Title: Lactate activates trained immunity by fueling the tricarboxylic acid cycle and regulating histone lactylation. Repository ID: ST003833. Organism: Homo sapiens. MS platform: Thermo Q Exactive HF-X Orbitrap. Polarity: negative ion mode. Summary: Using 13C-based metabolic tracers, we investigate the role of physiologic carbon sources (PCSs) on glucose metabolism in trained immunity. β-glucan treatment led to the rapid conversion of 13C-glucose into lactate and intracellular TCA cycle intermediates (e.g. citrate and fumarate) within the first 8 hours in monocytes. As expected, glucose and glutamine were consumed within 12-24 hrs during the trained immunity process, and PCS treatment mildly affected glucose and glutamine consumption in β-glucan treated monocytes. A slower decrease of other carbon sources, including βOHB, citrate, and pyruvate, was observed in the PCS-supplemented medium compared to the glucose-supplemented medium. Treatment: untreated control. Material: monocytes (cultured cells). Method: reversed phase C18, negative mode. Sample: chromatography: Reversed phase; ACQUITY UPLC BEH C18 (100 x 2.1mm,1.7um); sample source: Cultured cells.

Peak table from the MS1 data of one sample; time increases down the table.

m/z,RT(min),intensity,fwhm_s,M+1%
582.2741,7.09,1.3e5,4,29
393.2293,7.09,6.8e4,7,24
599.2639,7.09,3.9e4,3,28
397.2218,7.09,7.2e4,4,18
465.2093,7.09,2.9e4,4,29
512.2700,7.13,3.4e5,4,27
397.2219,7.19,6.8e4,5,19
465.2093,7.19,3.1e4,5,23
391.2137,7.29,7.3e4,4,24
427.1904,7.29,2.0e4,16,25
451.2324,7.29,2.2e4,3,26
425.1748,7.36,3.0e4,5,25
452.1937,7.36,2.4e4,5,27
565.1277,7.42,2.3e4,5,28
491.1223,7.42,2.3e4,4,21
587.3610,7.43,9.6e5,3,37
609.3445,7.43,5.1e5,3,36
429.1517,7.43,2.0e5,4,21
497.1389,7.43,6.5e4,4,23
451.1336,7.43,4.6e4,4,19
393.1015,7.43,3.9e4,4,22
461.0890,7.43,3.5e4,4,25
419.1229,7.43,3.0e4,4,22
419.0495,7.43,2.9e4,4,20
529.0762,7.43,2.9e4,4,28
519.1208,7.43,2.4e4,5,22
597.0648,7.43,2.2e4,5,25
416.1174,7.52,2.1e4,4,17
426.1463,7.54,4.2e4,4,22
498.2904,7.54,1.1e5,4,29
405.2655,7.56,2.0e4,4,26
574.2810,7.61,8.3e4,9,32
420.2515,7.64,6.1e4,4,21
496.2748,7.65,4.1e4,4,31
498.2905,7.66,5.1e4,4,31
453.2869,7.66,4.1e4,4,27
451.2713,7.66,3.2e4,4,25
407.2813,7.66,3.0e4,4,25
586.3771,7.66,4.0e4,4,41
572.2654,7.68,9.5e4,17,32
